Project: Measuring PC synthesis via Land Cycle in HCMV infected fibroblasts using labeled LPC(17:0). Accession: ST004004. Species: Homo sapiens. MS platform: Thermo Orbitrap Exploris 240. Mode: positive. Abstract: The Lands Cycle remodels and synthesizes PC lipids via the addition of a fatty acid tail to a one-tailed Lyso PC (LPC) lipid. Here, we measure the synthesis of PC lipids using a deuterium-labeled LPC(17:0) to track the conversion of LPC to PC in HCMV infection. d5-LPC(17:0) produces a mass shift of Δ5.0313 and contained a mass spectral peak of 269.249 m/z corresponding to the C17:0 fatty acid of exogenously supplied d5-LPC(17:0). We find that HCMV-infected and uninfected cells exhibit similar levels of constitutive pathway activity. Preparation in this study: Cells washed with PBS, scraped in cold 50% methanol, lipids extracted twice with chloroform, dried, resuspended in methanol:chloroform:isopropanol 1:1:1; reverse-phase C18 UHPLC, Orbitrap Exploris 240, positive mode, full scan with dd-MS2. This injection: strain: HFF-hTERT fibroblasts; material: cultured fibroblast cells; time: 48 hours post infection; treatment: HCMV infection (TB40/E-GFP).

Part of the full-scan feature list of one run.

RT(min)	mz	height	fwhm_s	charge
7.34	479.3195	2.3e5	8	-
7.34	826.5086	2.3e5	10	-
7.34	589.5184	1.6e5	5	-
7.34	830.5204	1.5e5	7	-
7.36	488.4307	6.4e5	3	-
7.36	679.5976	6.2e5	5	-
7.36	934.6360	3.9e5	4	1
7.36	572.5244	3.8e5	4	-
7.36	586.4871	3.2e5	5	-
7.36	832.2395	2.5e5	20	-
7.36	524.4074	2.1e5	8	-
7.36	657.5836	2.1e5	8	-
7.36	616.5415	1.8e5	7	-
7.37	1101.9436	2.5e5	3	-
7.37	702.5428	1.8e5	16	-
7.38	576.4748	6.2e5	3	-
7.38	563.5190	5.4e5	4	-
7.38	828.5739	3.4e5	17	-
7.38	815.6220	2.9e5	6	-
7.38	613.5183	2.5e5	6	-
7.38	616.4630	1.3e5	6	-
7.40	625.6239	6.3e5	3	-
7.40	795.6289	6.1e5	8	-
7.40	853.5273	3.8e5	10	1
7.40	583.5081	3.3e5	5	-
7.40	693.5614	2.5e5	13	-
7.41	842.5653	6.4e5	7	1
7.41	770.5560	6.4e5	10	-
7.41	1154.7521	6.1e5	5	1
7.41	847.5974	3.7e5	10	1
7.41	739.5451	2.8e5	9	-
7.41	586.4375	2.2e5	4	-
7.42	607.3908	4.1e5	4	-
7.42	829.5765	2.2e5	11	-
7.44	700.5269	6.2e5	9	-
7.44	578.5223	4.3e5	3	-
7.44	831.5694	3.6e5	14	-
7.44	707.4905	3.6e5	5	-
7.44	736.5418	3.3e5	3	1
7.44	701.4090	2.9e5	4	-
7.45	803.5377	6.1e5	4	-
7.45	577.5186	5.6e5	6	-
7.45	1333.8332	4.5e5	3	-
7.45	1311.8521	3.7e5	3	1
7.45	863.5566	3.4e5	7	-
7.45	756.4925	2.8e5	4	-
7.45	819.6572	1.9e5	5	-
7.46	660.5920	5.0e5	6	1
7.46	818.5056	4.0e5	3	-
7.46	810.5397	3.5e5	11	-
7.46	879.5431	2.0e5	13	-
7.46	624.4182	1.6e5	6	-
7.47	758.6240	3.8e5	8	-
7.47	450.3577	2.4e5	20	-
7.49	666.6863	6.2e5	6	-
7.49	712.5265	5.7e5	6	-
7.49	1354.8924	4.2e5	3	-
7.49	652.6707	3.2e5	5	-
7.49	817.5772	3.2e5	8	-
7.49	846.5995	2.9e5	9	-
7.50	713.5304	4.5e5	5	-
7.50	1120.7707	4.2e5	6	-
7.50	783.6364	3.6e5	10	-
7.50	710.5085	3.4e5	6	-
7.50	1142.7516	2.4e5	3	-
7.50	742.6192	2.1e5	3	-
7.50	834.5394	1.7e5	5	-
7.51	862.5532	5.7e5	13	-
7.51	789.0674	4.5e5	9	-
7.53	794.5057	5.9e5	6	1
7.53	788.5167	4.9e5	7	-
7.53	820.6415	4.6e5	10	1
7.54	546.5244	4.3e5	5	-
7.54	736.6305	2.1e5	5	-
7.55	603.5344	4.5e5	6	-
7.55	743.5774	4.5e5	14	-
7.55	855.5845	4.0e5	9	-
7.55	844.5360	3.4e5	10	-
7.57	840.5240	5.0e5	6	1
7.57	770.5949	3.4e5	10	-
7.57	568.3626	2.6e5	17	-
7.57	395.2256	2.3e5	13	-
7.57	398.3628	1.9e5	11	-
7.58	1529.1323	5.0e5	6	-
7.58	844.5811	3.3e5	11	-
7.59	868.5467	6.3e5	9	-
7.59	627.5344	4.4e5	4	-
7.59	803.5714	3.6e5	8	-
7.59	738.6235	2.4e5	4	-
7.61	785.0824	4.2e5	7	-
7.61	718.5933	3.4e5	10	-
7.61	792.5657	2.9e5	10	-
7.61	872.5735	2.7e5	8	-
7.62	816.5739	3.2e5	6	-
7.63	796.0752	5.1e5	9	-
7.63	804.5740	4.0e5	18	-
7.63	597.5237	2.9e5	4	-
7.63	404.2067	2.4e5	24	-
7.65	1471.0928	5.0e5	2	-
7.65	1492.1267	4.9e5	4	1
7.65	1547.1814	3.7e5	5	-
7.65	1522.1684	3.1e5	11	-
7.65	736.5242	3.0e5	8	-
7.66	1464.1004	4.7e5	3	-
7.66	893.5588	4.0e5	14	-
7.66	437.2727	3.2e5	23	-
7.66	680.4792	2.8e5	5	-
7.66	808.6414	2.7e5	3	-
7.66	776.5001	2.0e5	4	-
7.66	562.4101	1.9e5	8	-
7.67	1518.1459	4.2e5	5	-
7.67	423.2142	3.7e5	8	-
7.69	790.6244	6.3e5	11	-
7.69	770.5074	6.0e5	6	-
7.69	281.2949	6.0e5	2	-
7.69	816.5503	5.5e5	5	-
7.69	1486.0820	4.9e5	3	-
7.69	771.6364	4.8e5	10	-
7.69	816.5884	4.3e5	24	-
7.69	856.5827	3.3e5	14	-
7.69	866.5405	3.0e5	9	-
7.69	228.9658	2.1e5	20	-
7.69	579.4020	1.6e5	8	-
7.70	860.6149	4.9e5	13	1
7.70	560.5202	4.8e5	3	-
7.71	804.5499	4.7e5	11	-
7.71	760.2186	3.0e5	43	-
7.73	696.6131	5.9e5	5	-
7.73	641.5457	5.8e5	4	-
7.73	1160.7818	3.1e5	4	-
7.73	605.5504	1.9e5	10	-
7.74	756.5891	6.1e5	9	1
7.74	746.5072	4.5e5	5	-
7.74	842.5891	4.3e5	17	-
7.74	235.1692	3.0e5	10	-
7.75	820.6201	5.8e5	11	-
7.75	817.5877	4.4e5	13	-
7.75	636.5922	4.2e5	5	-
7.75	769.6186	3.4e5	10	-
7.75	808.5219	2.5e5	6	-
7.75	1200.7751	1.9e5	4	-
7.75	400.1812	1.7e5	9	-
7.76	848.6146	5.7e5	9	-
7.76	1548.1898	5.4e5	10	1
7.76	624.2357	2.5e5	23	-
7.76	705.5602	2.5e5	9	-
7.76	856.5357	2.0e5	6	-
7.78	841.6465	6.2e5	6	1
7.78	1553.2251	5.8e5	3	-
7.78	854.5397	5.6e5	16	-
7.78	786.0916	5.0e5	7	-
7.78	818.5900	4.3e5	11	-
7.78	466.2586	3.9e5	41	-
7.78	859.5713	3.1e5	10	-
7.78	803.0843	2.8e5	5	-
7.78	398.3628	2.8e5	7	-
7.79	781.5536	4.5e5	6	-
7.79	789.5738	3.9e5	12	-
7.79	858.5520	3.4e5	7	-
7.79	932.5552	3.2e5	13	-
7.79	814.5584	2.7e5	17	-
7.80	788.1058	4.4e5	9	-
7.80	813.5436	2.7e5	14	-
7.82	783.6424	5.7e5	12	-
7.82	870.6025	5.3e5	7	-
7.82	882.5624	5.0e5	11	-
7.82	855.5425	4.2e5	7	-
7.82	746.5956	4.1e5	4	-
7.82	772.5228	2.1e5	7	-
7.83	778.6129	6.1e5	6	-
7.83	1110.7857	3.5e5	3	-
7.84	569.4771	6.4e5	5	-
7.84	585.5643	4.4e5	19	-
7.84	1154.9739	3.4e5	4	-
7.84	867.5434	2.2e5	6	-
7.86	813.5588	5.5e5	10	-
7.86	419.3155	2.2e5	5	-
7.87	796.5220	5.5e5	8	-
7.87	1136.8015	2.9e5	3	-
7.87	690.5424	2.8e5	8	-
7.88	814.5317	5.0e5	7	-
7.88	946.7173	4.9e5	3	-
7.88	815.5354	4.4e5	4	-
7.88	667.6704	4.4e5	3	-
7.88	862.6306	3.8e5	16	-
7.88	847.6889	3.4e5	5	1
7.88	1520.1614	2.2e5	3	-
7.88	692.5581	2.1e5	5	-
7.88	228.9660	1.3e5	10	-
7.90	1516.1282	3.8e5	4	-
7.90	776.5439	3.5e5	7	-
7.90	849.6191	2.8e5	12	-
7.91	770.6404	2.0e5	16	-
7.91	836.5410	1.6e5	6	-
7.91	494.4109	1.5e5	6	-
7.91	427.1725	1.3e5	15	-
7.92	583.5486	4.8e5	3	-
7.92	772.6099	3.7e5	4	-
7.92	763.7279	3.3e5	5	1
7.92	558.5090	2.7e5	3	-
7.92	380.3521	2.0e5	6	-
7.92	684.5891	2.0e5	5	-
7.92	858.5201	1.9e5	6	-
7.92	745.5567	1.5e5	6	-
7.94	784.5230	4.1e5	7	1
7.94	1170.7837	4.1e5	5	1
7.94	523.4717	4.0e5	4	-
7.94	564.4312	2.3e5	25	-
7.94	756.5513	1.9e5	10	-
7.94	642.6022	1.9e5	3	-
7.94	797.6512	1.7e5	6	-
7.95	818.5656	4.9e5	6	1
7.95	760.5223	3.4e5	5	-
7.95	563.4644	2.5e5	3	-
7.95	804.5713	1.7e5	6	-
7.96	698.2543	1.7e5	11	-
7.96	840.5473	1.4e5	4	-
7.98	808.6205	6.0e5	14	1
7.98	562.4100	1.7e5	17	-
7.98	902.5839	1.3e5	10	-
7.99	764.5568	2.2e5	7	-
7.99	612.1809	1.6e5	6	-
7.99	577.5185	1.4e5	6	-
7.99	498.3998	1.1e5	9	-
8.00	840.6370	4.7e5	14	-
8.00	828.5480	3.0e5	5	-
8.00	442.2280	2.2e5	18	-
8.00	797.6685	2.2e5	3	-
8.00	579.4017	1.5e5	9	-
8.00	536.4001	1.5e5	5	-
8.00	674.5041	1.0e5	9	-
8.00	624.4145	8.4e4	5	-
8.02	742.5744	4.1e5	12	-
8.02	634.5402	2.6e5	6	1
8.02	851.6337	2.6e5	13	-
8.02	611.1837	2.2e5	28	-
8.02	804.0910	1.9e5	7	-
8.02	718.6337	1.6e5	6	-
8.02	861.6162	1.5e5	7	-
8.02	634.5762	1.3e5	3	-
8.02	1124.8017	1.0e5	3	-
8.03	306.2767	1.8e5	6	-
8.03	816.5478	1.7e5	8	-
8.03	616.4627	1.5e5	14	-
8.03	852.5676	1.2e5	9	-
8.03	339.3451	1.1e5	6	-
8.05	590.5479	5.4e5	4	1
8.05	669.6865	3.0e5	3	-
8.05	811.0988	2.8e5	6	-
8.05	639.4954	2.1e5	9	-
8.05	550.5553	1.8e5	3	-
8.05	901.6361	1.4e5	8	-
8.05	919.5750	1.1e5	6	-
8.06	869.5585	2.6e5	10	1
8.06	756.5795	2.0e5	3	-
8.06	827.5746	1.8e5	9	-
8.06	1008.5425	1.3e5	5	-
8.07	895.5745	4.8e5	10	-
8.07	843.6623	4.0e5	13	1
8.07	792.6267	2.4e5	6	-
8.07	799.5411	2.3e5	4	-
8.07	803.5889	1.9e5	7	-
8.07	855.6616	1.5e5	10	-
8.07	761.2176	1.2e5	6	-
8.09	850.6306	4.2e5	14	-
8.09	584.5246	2.7e5	6	-
8.09	668.6184	2.2e5	6	-
8.09	1150.8165	2.1e5	4	-
8.09	479.3195	1.4e5	12	-
8.09	765.6413	1.3e5	9	-
8.10	826.5708	4.1e5	9	-
8.10	589.4799	2.4e5	8	-
8.10	1202.7917	2.2e5	3	1
8.10	946.5721	2.2e5	13	-
8.10	743.5772	2.0e5	16	-
8.10	872.5679	1.8e5	10	-
8.11	868.5551	3.5e5	13	-
8.11	796.6547	3.4e5	10	-
8.11	726.6603	1.9e5	10	-
8.11	795.6345	1.2e5	9	-
8.13	549.4877	2.3e5	8	-
8.13	896.5778	1.9e5	14	-
8.14	821.6496	4.0e5	14	1
8.14	656.6184	4.0e5	16	1
8.14	1184.8006	3.6e5	3	-
8.14	883.6152	2.2e5	14	-
8.15	1070.7568	5.3e5	4	-
8.15	593.5975	4.2e5	6	1
8.15	781.5922	4.1e5	9	-
8.15	1364.8602	3.6e5	5	-
8.15	1162.8177	3.2e5	5	1
8.15	1043.6122	2.7e5	4	-
8.15	781.5727	1.7e5	5	-
8.15	888.5861	1.7e5	7	-
8.15	792.5661	1.5e5	9	-
8.15	464.2641	1.4e5	31	-
8.17	946.7397	5.5e5	5	1
8.17	1384.9739	4.5e5	3	-
8.17	1061.6229	4.0e5	6	1
8.17	551.3283	3.5e5	5	-
8.17	502.4100	2.7e5	6	-
8.17	537.4877	2.3e5	9	-
8.17	1248.9514	2.0e5	4	-
8.17	577.4801	2.0e5	6	-
8.17	803.5744	1.9e5	10	-
8.17	837.6830	1.8e5	8	-
8.18	766.6540	5.1e5	5	1
8.18	310.3103	4.3e5	6	-
8.18	612.1807	1.4e5	19	-
8.19	821.6682	4.0e5	13	-
8.19	282.2790	3.6e5	3	-
8.19	638.6555	2.5e5	4	-
8.19	774.5386	2.1e5	6	-
8.19	664.6234	1.8e5	3	-
8.19	838.6859	1.7e5	3	-
8.21	627.5664	4.9e5	3	-
8.21	781.6477	3.9e5	11	1
8.21	802.5710	3.3e5	9	-
8.21	849.6163	1.3e5	7	-
8.22	752.5550	5.7e5	5	-
8.22	283.2631	3.7e5	3	-
8.22	615.4955	2.6e5	7	-
8.22	235.1692	2.4e5	22	-
8.22	419.3156	1.6e5	20	-
8.22	536.1648	1.6e5	2	-
8.22	537.5352	1.6e5	34	-
8.23	792.6700	5.0e5	4	-
8.23	842.5632	3.4e5	5	1
8.23	911.8006	2.8e5	4	-
8.23	848.6361	2.2e5	2	-
8.23	823.6396	1.9e5	20	-
8.23	694.6337	1.7e5	8	-
8.23	531.4623	8.9e4	10	-
8.25	775.6676	3.7e5	12	1
8.25	575.5031	2.0e5	7	-
8.25	1138.8169	1.6e5	3	-
8.25	654.6026	1.5e5	10	-
8.25	764.6064	1.5e5	10	-
8.25	1295.3649	1.4e5	3	-
8.25	460.3057	7.8e4	9	-
8.26	826.6865	2.9e5	11	-
8.26	489.4152	1.2e5	5	-
8.27	756.5894	4.7e5	10	1
8.27	682.6338	2.9e5	4	1
8.27	852.6463	2.8e5	17	-
8.27	790.6542	8.9e4	7	-
8.27	409.1622	7.3e4	36	-
8.29	790.5714	6.1e5	7	1
8.29	598.5403	3.5e5	7	1
8.29	603.4957	3.1e5	7	1
8.29	812.5541	2.7e5	5	1
8.29	864.6464	2.5e5	17	1
8.29	604.5636	1.2e5	4	-
8.29	569.3665	7.3e4	24	-
8.29	720.5532	6.4e4	6	-
8.30	778.5718	2.4e5	11	-
8.30	563.5031	2.2e5	7	1
8.30	811.6401	1.5e5	9	-
8.30	644.5973	7.2e4	6	-
8.31	825.6834	4.8e5	13	-
8.31	1150.8174	2.9e5	5	1
8.31	1172.7998	2.1e5	3	1
8.31	853.6487	1.8e5	24	-
8.31	892.5995	1.3e5	16	-
8.31	579.4019	1.3e5	22	-
8.31	877.6364	9.7e4	11	-
8.31	626.5868	9.3e4	7	-
8.33	786.6809	3.0e5	3	-
8.33	596.5974	2.9e5	6	1
8.33	876.5862	1.3e5	5	-
8.34	628.5507	4.8e5	29	-
8.34	636.5558	3.5e5	7	1
8.34	597.5087	3.4e5	6	1
8.34	842.6529	2.4e5	13	-
8.34	641.5112	2.3e5	6	1
8.34	601.5207	2.0e5	8	1
8.34	1009.7664	1.4e5	3	-
8.34	839.6794	1.1e5	14	1
8.34	366.3730	1.1e5	21	-
8.34	863.6321	5.4e4	17	-
8.36	696.6131	5.6e5	5	1
8.36	824.6138	5.5e5	15	-
8.36	641.5456	5.5e5	5	-
8.36	576.5712	5.2e5	5	1
8.36	1215.9915	4.0e5	3	1
8.36	594.5819	3.2e5	4	-
8.36	687.4777	2.6e5	5	-
8.36	693.5635	2.1e5	3	-
8.36	1000.7641	1.7e5	3	-
8.36	893.6233	1.7e5	13	1
8.36	616.5633	1.6e5	4	-
8.36	720.6495	1.5e5	6	1
8.36	717.5899	1.0e5	21	-
8.36	798.5248	9.6e4	17	-
8.36	812.6415	6.2e4	5	-
8.37	897.6353	1.5e5	11	1
8.37	737.7125	1.2e5	5	-
8.37	857.6775	7.4e4	14	-
8.37	818.6036	5.5e4	11	-
8.38	903.6521	5.4e5	13	1
